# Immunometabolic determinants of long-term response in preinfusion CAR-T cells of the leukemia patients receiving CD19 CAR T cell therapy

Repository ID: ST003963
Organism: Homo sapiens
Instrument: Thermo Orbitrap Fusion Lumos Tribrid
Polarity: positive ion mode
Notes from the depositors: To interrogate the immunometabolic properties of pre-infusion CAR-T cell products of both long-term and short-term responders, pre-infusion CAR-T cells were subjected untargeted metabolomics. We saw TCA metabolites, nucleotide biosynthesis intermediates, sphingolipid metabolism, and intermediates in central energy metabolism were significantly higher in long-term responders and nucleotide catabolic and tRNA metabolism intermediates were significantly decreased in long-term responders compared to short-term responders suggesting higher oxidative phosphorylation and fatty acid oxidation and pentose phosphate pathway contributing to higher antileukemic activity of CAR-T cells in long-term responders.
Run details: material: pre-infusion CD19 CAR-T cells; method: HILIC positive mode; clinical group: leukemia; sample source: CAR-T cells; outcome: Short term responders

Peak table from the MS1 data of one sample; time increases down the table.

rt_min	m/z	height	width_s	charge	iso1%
0.05	153.102	1.2e5	47	-	-
0.05	334.186	1.1e5	12	-	-
0.06	80.131	1.5e5	15	-	-
0.06	196.145	1.4e5	11	-	-
0.06	167.081	1.2e5	6	-	-
0.07	243.135	3.1e5	5	-	-
0.07	228.124	1.5e5	10	-	-
0.07	71.060	1.2e5	25	-	-
0.09	241.119	2.0e5	6	-	-
0.09	214.988	1.7e5	6	-	-
0.09	164.093	1.7e5	6	-	-
0.09	193.006	1.1e5	48	-	-
0.10	234.149	1.3e5	45	-	-
0.10	438.379	1.0e5	4	-	-
0.10	137.132	9.2e4	5	-	-
0.11	270.146	2.3e5	7	-	-
0.11	257.151	1.3e5	3	-	-
0.11	253.119	1.2e5	5	-	-
0.11	284.162	1.0e5	5	-	-
0.11	281.994	1.0e5	3	-	-
0.11	270.279	9.5e4	3	-	-
0.12	114.091	9.2e5	2	-	-
0.13	244.191	5.9e5	46	-	-
0.13	251.164	1.3e5	13	-	-
0.13	360.202	1.2e5	12	-	-
0.13	279.159	1.2e5	6	-	-
0.13	136.971	1.1e5	12	-	-
0.13	165.139	1.1e5	22	-	-
0.13	147.055	1.0e5	41	-	-
0.13	286.165	9.9e4	18	-	-
0.13	265.143	9.5e4	10	-	-
0.13	324.202	8.7e4	6	-	-
0.14	212.128	1.7e5	47	-	-
0.14	169.133	1.1e5	39	-	-
0.14	374.217	9.5e4	7	-	-
0.15	212.991	1.4e5	17	-	-
0.15	380.264	1.2e5	53	-	-
0.15	364.233	1.1e5	29	-	-
0.15	90.010	8.3e4	9	-	-
0.16	104.071	2.0e5	41	-	-
0.16	341.196	1.0e5	7	-	-
0.16	344.228	1.0e5	9	-	-
0.16	327.180	1.0e5	6	-	-
0.16	173.128	9.9e4	3	-	-
0.16	211.010	9.9e4	4	-	-
0.16	121.089	1.0e5	14	-	-
0.16	138.055	9.8e4	27	-	-
0.17	210.112	1.3e5	46	-	-
0.17	223.169	9.3e4	12	-	-
0.18	236.165	9.4e4	43	-	-
0.18	167.999	9.4e4	11	-	-
0.18	225.922	8.7e4	3	-	-
0.19	211.993	3.2e5	45	-	-
0.19	310.919	1.2e5	19	-	-
0.19	161.096	1.2e5	30	-	-
0.19	214.180	1.1e5	48	-	-
0.19	115.095	1.0e5	6	-	-
0.19	269.175	9.4e4	13	-	-
0.19	90.091	9.3e4	43	-	-
0.19	202.144	8.4e4	4	-	-
0.22	126.972	1.2e5	29	-	-
0.23	113.107	9.5e5	3	-	-
0.23	250.025	5.9e5	46	-	-
0.23	214.144	5.7e5	53	-	-
0.23	124.052	4.5e5	13	-	-
0.23	435.179	2.4e5	17	-	-
0.23	178.284	2.1e5	4	-	-
0.23	164.107	1.7e5	7	-	-
0.23	201.123	1.5e5	26	-	-
0.23	200.128	1.5e5	56	-	-
0.23	208.021	1.3e5	42	-	-
0.23	202.089	1.3e5	10	-	-
0.23	392.228	1.2e5	43	-	-
0.23	392.246	1.2e5	41	-	-
0.23	297.145	9.2e4	7	-	-
0.23	612.183	9.2e4	11	-	-
0.23	281.175	9.2e4	10	-	-
0.23	324.202	9.1e4	33	-	-
0.24	281.994	9.5e4	8	-	-
0.25	251.185	1.3e5	49	-	-
0.25	374.218	9.0e4	4	-	-
0.25	251.128	8.4e4	18	-	-
0.26	135.080	1.3e5	13	-	-
0.26	156.102	1.1e5	30	-	-
0.28	163.098	9.9e5	5	-	-
0.28	86.084	3.2e5	8	-	-
0.28	158.092	2.3e5	2	-	-
0.28	156.077	1.2e5	6	-	-
0.28	167.081	1.2e5	24	-	-
0.28	155.974	9.2e4	4	-	-
0.29	167.986	4.4e5	42	-	-
0.29	210.009	3.3e5	46	-	-
0.29	168.982	2.4e5	46	-	-
0.29	165.983	2.0e5	45	-	-
0.29	186.993	1.9e5	45	-	-
0.29	361.961	1.5e5	39	-	-
0.29	396.979	1.3e5	40	-	-
0.29	211.997	1.3e5	4	-	-
0.29	278.175	1.3e5	17	-	-
0.29	256.916	1.1e5	14	-	-
0.29	181.086	1.1e5	2	-	-
0.29	380.228	1.0e5	35	-	-
0.29	239.164	9.6e4	10	-	-
0.29	327.180	9.5e4	5	-	-
0.29	196.097	9.4e4	10	-	-
0.29	168.138	9.1e4	15	-	-
0.29	151.075	8.8e4	10	-	-
0.29	410.239	8.7e4	9	-	-
0.29	126.136	8.5e4	17	-	-
0.32	438.379	9.8e4	4	-	-
0.32	327.008	9.1e4	12	-	-
0.33	169.966	1.4e5	45	-	-
0.33	330.264	1.2e5	45	-	-
0.34	165.102	1.1e5	18	-	-
0.34	199.108	9.1e4	14	-	-
0.35	121.064	1.3e5	3	-	-
0.36	214.983	1.3e5	36	-	-
0.36	200.093	1.2e5	3	-	-
0.36	127.075	1.1e5	11	-	-
0.37	196.126	1.2e5	39	-	-
0.37	200.968	1.0e5	24	-	-
0.37	341.196	9.5e4	37	-	-
0.38	113.107	9.7e5	10	-	-
0.38	114.091	9.5e5	5	-	-
0.38	198.112	1.1e5	22	-	-
0.38	281.994	9.4e4	6	-	-
0.39	203.103	1.2e5	7	-	-
0.39	199.169	9.1e4	9	-	-
0.39	262.191	1.1e5	44	-	-
0.40	196.004	9.9e4	6	-	-
0.42	75.100	9.1e5	8	-	-
0.42	211.997	1.2e5	14	-	-
0.42	184.108	1.1e5	9	-	-
0.42	300.181	8.6e4	21	-	-
0.43	214.108	1.3e5	7	-	-
0.43	220.119	9.6e4	4	-	-
0.43	87.080	8.6e4	4	-	-
0.44	122.081	1.2e5	30	-	-
0.45	114.091	9.1e5	6	-	-
0.46	75.100	8.8e5	3	-	-
0.47	74.098	2.6e5	15	-	-
0.48	122.101	1.2e5	9	-	-
0.48	209.013	6.8e5	43	-	-
0.48	151.975	1.5e5	44	-	-
0.48	171.102	9.9e4	16	-	-
0.48	148.097	9.7e4	15	-	-
0.48	412.342	9.5e4	38	-	-
0.50	127.075	9.6e4	7	-	-
0.50	170.154	9.3e4	8	-	-
0.50	468.390	8.9e4	7	-	-
0.51	290.105	1.1e5	19	-	-
0.51	128.118	1.0e5	5	-	-
0.51	172.097	1.0e5	8	-	-
0.51	156.077	9.2e4	8	-	-
0.51	159.117	8.6e4	38	-	-
0.52	138.091	8.8e5	32	-	-
0.52	190.109	4.8e5	3	-	-
0.52	137.082	3.9e5	13	-	-
0.52	188.093	2.9e5	9	-	-
0.52	254.024	2.0e5	35	-	-
0.52	191.968	1.2e5	9	-	-
0.52	158.092	1.1e5	6	-	-
0.52	126.055	1.1e5	22	-	-
0.52	182.129	1.1e5	18	-	-
0.52	169.986	1.1e5	40	-	-
0.52	213.112	1.0e5	6	-	-
0.52	270.279	9.9e4	22	-	-
0.52	355.952	9.5e4	9	-	-
0.52	223.119	8.7e4	3	-	-
0.52	123.080	9.6e5	13	-	-
0.52	228.020	3.8e5	46	-	-
0.52	208.999	2.1e5	46	-	-
0.52	397.963	2.0e5	45	-	-
0.52	194.005	1.5e5	42	-	-
0.52	227.009	1.3e5	41	-	-
0.52	402.988	1.3e5	26	-	-
0.52	185.997	1.2e5	18	-	-
0.52	141.102	1.1e5	25	-	-
0.52	158.096	8.9e4	21	-	-
0.53	290.970	1.6e5	4	-	-
0.54	113.107	8.2e5	5	-	-
0.54	178.285	1.5e5	14	-	-
0.54	214.123	1.2e5	46	-	-
0.55	154.086	1.5e5	48	-	-
0.56	163.112	9.8e4	25	-	-
0.56	139.095	9.1e4	41	-	-
0.56	245.194	8.8e4	24	-	-
0.57	327.008	8.7e4	13	-	-
0.57	167.998	8.4e4	8	-	-
0.58	123.080	9.8e5	4	-	-
0.58	119.082	2.7e5	18	-	-
0.58	169.002	2.1e5	39	-	-
0.58	394.154	1.6e5	31	-	-
0.58	156.991	1.2e5	42	-	-
0.58	135.117	1.0e5	21	-	-
0.58	231.002	9.8e4	4	-	-
0.58	155.070	9.4e4	12	-	-
0.58	271.014	9.3e4	13	-	-
0.58	261.160	9.1e4	12	-	-
0.58	253.180	9.0e4	17	-	-
0.58	278.139	8.8e4	6	-	-
0.58	127.075	8.7e4	4	-	-
0.58	224.128	8.5e4	4	-	-
0.59	112.087	7.1e5	4	-	-
0.59	150.103	2.5e5	15	-	-
0.59	206.140	1.3e5	7	-	-
0.59	103.050	1.3e5	18	-	-
0.59	139.098	1.2e5	7	-	-
0.59	228.124	1.1e5	22	-	-
0.59	164.093	8.5e4	7	-	-
0.61	108.056	2.0e5	11	-	-
0.61	340.285	1.3e5	45	-	-
0.61	214.108	1.2e5	10	-	-
0.61	79.042	1.1e5	29	-	-
0.61	335.011	3.6e5	2	-	-
0.61	196.995	1.1e5	41	-	-
0.61	168.138	9.0e4	9	-	-
0.61	256.154	8.5e4	21	-	-
0.63	113.107	9.3e5	5	-	-
0.63	114.091	8.8e5	5	-	-
0.63	230.004	2.5e5	46	-	-
0.63	204.124	2.5e5	12	-	-
0.63	229.120	1.8e5	18	-	-
0.63	238.144	9.0e4	7	-	-
0.63	198.112	8.5e4	19	-	-
0.63	149.082	6.0e5	4	-	-
0.63	165.113	3.9e5	14	-	-
0.63	231.135	1.6e5	13	-	-
0.63	256.131	1.5e5	9	-	-
0.63	162.103	1.4e5	30	-	-
0.63	255.135	1.3e5	12	-	-
0.63	218.140	1.2e5	6	-	-
0.63	206.104	1.2e5	9	-	-
0.63	218.104	1.1e5	6	-	-
0.64	128.118	1.0e5	2	-	-
0.65	123.080	8.4e5	3	-	-
0.65	93.070	8.5e4	16	-	-
0.65	251.128	8.5e4	9	-	-
0.66	136.087	7.4e5	9	-	-
0.66	151.098	5.9e5	4	-	-
0.66	101.035	4.5e5	8	-	-
0.66	181.109	1.7e5	9	-	-
0.66	184.108	1.2e5	7	-	-
0.66	173.092	1.1e5	17	-	-
0.66	208.119	1.1e5	6	-	-
0.66	82.065	1.1e5	25	-	-
0.66	179.129	8.9e4	3	-	-
0.66	219.136	8.9e4	5	-	-
0.66	262.130	8.4e4	6	-	-
0.67	122.071	9.7e5	8	-	-
0.67	96.068	2.6e5	8	-	-
0.67	121.064	2.3e5	8	-	-
0.67	125.084	1.5e5	4	-	-
0.67	114.074	1.4e5	20	-	-
0.67	176.106	1.2e5	9	-	-
0.67	159.076	1.0e5	5	-	-
0.67	100.059	9.8e4	7	-	-
0.67	156.102	9.5e4	9	-	-
0.68	237.185	8.4e4	6	-	-
0.69	194.997	7.1e5	44	-	-
0.69	242.212	1.1e5	44	-	-
0.69	286.165	1.0e5	22	-	-
0.69	278.175	9.5e4	18	-	-
0.69	338.146	9.0e4	28	-	-
0.70	165.991	9.4e5	44	-	-
0.70	114.091	9.0e5	9	-	-
0.70	212.164	4.1e5	46	-	-
0.70	184.002	2.1e5	43	-	-
0.70	226.108	1.7e5	33	-	-
0.70	223.926	1.3e5	19	-	-
0.70	300.202	1.2e5	41	-	-
0.70	122.101	1.1e5	10	-	-
0.70	214.988	1.0e5	19	-	-
0.70	138.055	1.0e5	9	-	-
0.70	221.117	9.9e4	8	-	-
0.70	346.222	9.7e4	11	-	-
0.70	220.133	9.6e4	20	-	-
0.70	244.118	8.5e4	6	-	-
0.71	113.107	9.0e5	7	-	-
0.71	364.142	3.0e5	16	-	-
0.71	177.139	2.2e5	47	-	-
0.71	187.108	1.5e5	48	-	-
0.71	265.143	1.0e5	8	-	-
0.71	165.139	9.1e4	11	-	-
0.71	289.257	1.6e5	16	-	-
0.71	165.102	1.1e5	23	-	-
0.71	261.160	9.5e4	9	-	-
0.71	418.244	8.8e4	13	-	-
0.71	225.149	8.4e4	8	-	-
0.72	138.091	9.5e5	24	-	-
0.72	139.988	9.3e5	45	-	-
0.72	151.098	5.0e5	5	-	-
0.72	178.986	3.5e5	17	-	-
0.72	141.983	3.3e5	45	-	-
0.72	254.018	3.0e5	46	-	-
0.72	180.982	1.8e5	6	-	-
0.72	229.120	1.5e5	4	-	-
0.72	211.997	1.3e5	10	-	-
0.72	75.093	1.2e5	38	-	-
0.72	438.989	1.1e5	36	-	-
0.72	181.086	1.1e5	27	-	-
0.72	526.431	1.0e5	8	-	-
0.72	210.160	1.0e5	3	-	-
0.72	242.139	9.9e4	4	-	-
0.72	167.081	9.9e4	12	-	-
0.72	106.065	9.2e4	11	-	-
0.72	126.972	9.2e4	12	-	-
0.73	137.082	3.1e5	17	-	-
0.73	176.093	2.5e5	4	-	-
0.73	153.113	1.8e5	5	-	-
0.73	188.093	1.8e5	10	-	-
0.73	270.146	1.5e5	4	-	-
0.73	231.135	1.4e5	4	-	-
0.73	308.186	1.3e5	50	-	-
0.73	257.127	1.3e5	8	-	-
0.73	241.119	1.2e5	12	-	-
0.73	186.149	1.2e5	7	-	-
0.73	482.405	1.2e5	20	-	-
0.73	207.159	1.2e5	36	-	-
0.73	230.139	1.1e5	28	-	-
0.73	334.186	1.1e5	17	-	-
0.73	374.217	1.1e5	28	-	-
0.73	214.108	1.0e5	7	-	-
0.73	226.144	9.6e4	4	-	-
0.73	184.108	9.6e4	7	-	-
0.73	329.005	9.4e4	11	-	-
0.75	215.104	1.0e5	3	-	-
0.75	325.164	9.4e4	14	-	-
0.75	223.119	8.5e4	3	-	-
0.75	142.086	8.4e4	6	-	-
0.76	137.107	1.2e5	40	-	-
0.76	79.042	1.1e5	8	-	-
0.76	185.129	9.1e4	34	-	-
0.76	167.998	9.0e4	10	-	-
0.77	123.100	9.7e5	15	-	-
0.77	360.202	9.6e4	8	-	-
0.78	220.119	1.0e5	10	-	-
0.78	268.104	1.0e5	15	-	-
0.78	103.050	9.3e4	2	-	-
0.78	114.111	8.8e4	5	-	-
0.79	492.324	5.2e5	2	-	-
0.79	124.052	5.2e5	3	-	-
0.79	419.235	3.1e5	3	-	-
0.80	126.136	9.5e4	14	-	-
0.81	679.363	7.5e5	2	1	34
0.81	684.203	7.3e5	4	1	69
0.81	664.457	6.1e5	7	1	18
0.81	124.088	5.0e5	3	-	-
0.81	565.248	3.3e5	3	-	-
0.81	599.452	2.6e5	3	-	-
0.81	736.543	2.5e5	6	1	48
0.81	758.221	2.0e5	5	-	-
0.81	776.232	2.0e5	2	-	-
0.81	698.498	1.9e5	2	-	-
0.81	759.222	1.8e5	4	-	-
0.81	613.467	1.5e5	4	-	-
0.81	760.220	1.4e5	3	-	-
0.81	249.149	8.6e4	10	-	-
0.82	93.021	6.9e5	3	-	-
0.82	702.214	3.7e5	3	1	58
0.82	593.514	2.1e5	6	-	-
0.82	503.108	1.3e5	2	-	-
0.82	547.399	1.3e5	2	-	-
0.83	581.243	8.8e5	3	1	32
0.83	70.811	8.0e5	3	-	-
0.83	695.358	7.5e5	3	1	40
0.83	70.813	4.1e5	3	-	-
0.83	628.195	4.0e5	3	1	51
0.83	72.703	3.7e5	3	-	-
0.83	70.923	2.3e5	4	-	-
0.83	72.704	1.8e5	3	-	-
0.83	377.188	1.6e5	4	-	-
0.83	100.039	1.3e5	10	-	-
0.84	371.101	8.8e5	4	1	31
0.84	589.327	5.9e5	3	1	34
0.84	355.070	5.7e5	5	1	27
0.84	790.531	5.5e5	3	1	41
0.84	420.332	4.9e5	3	-	-
0.84	263.128	4.4e5	4	-	-
0.84	670.468	3.7e5	4	1	37
0.84	223.064	3.3e5	4	-	-
0.84	554.176	3.1e5	3	-	-
0.84	653.441	2.6e5	4	1	48
0.84	604.363	2.5e5	3	-	-
0.84	175.015	2.5e5	3	-	-
0.84	340.358	2.4e5	6	-	-
0.84	579.168	2.4e5	3	-	-
0.84	171.138	2.4e5	4	-	-
0.84	682.363	2.2e5	5	-	-
0.84	445.120	2.2e5	4	-	-
0.84	455.329	2.1e5	3	-	-
0.84	680.480	2.1e5	6	-	-
0.84	756.395	2.0e5	3	-	-
0.84	555.176	2.0e5	2	-	-
0.84	248.059	1.8e5	4	-	-
0.84	398.204	1.6e5	3	-	-
0.84	299.062	1.5e5	4	-	-
0.84	659.287	1.4e5	5	-	-
0.84	560.243	1.3e5	2	-	-
0.84	72.815	1.0e5	2	-	-
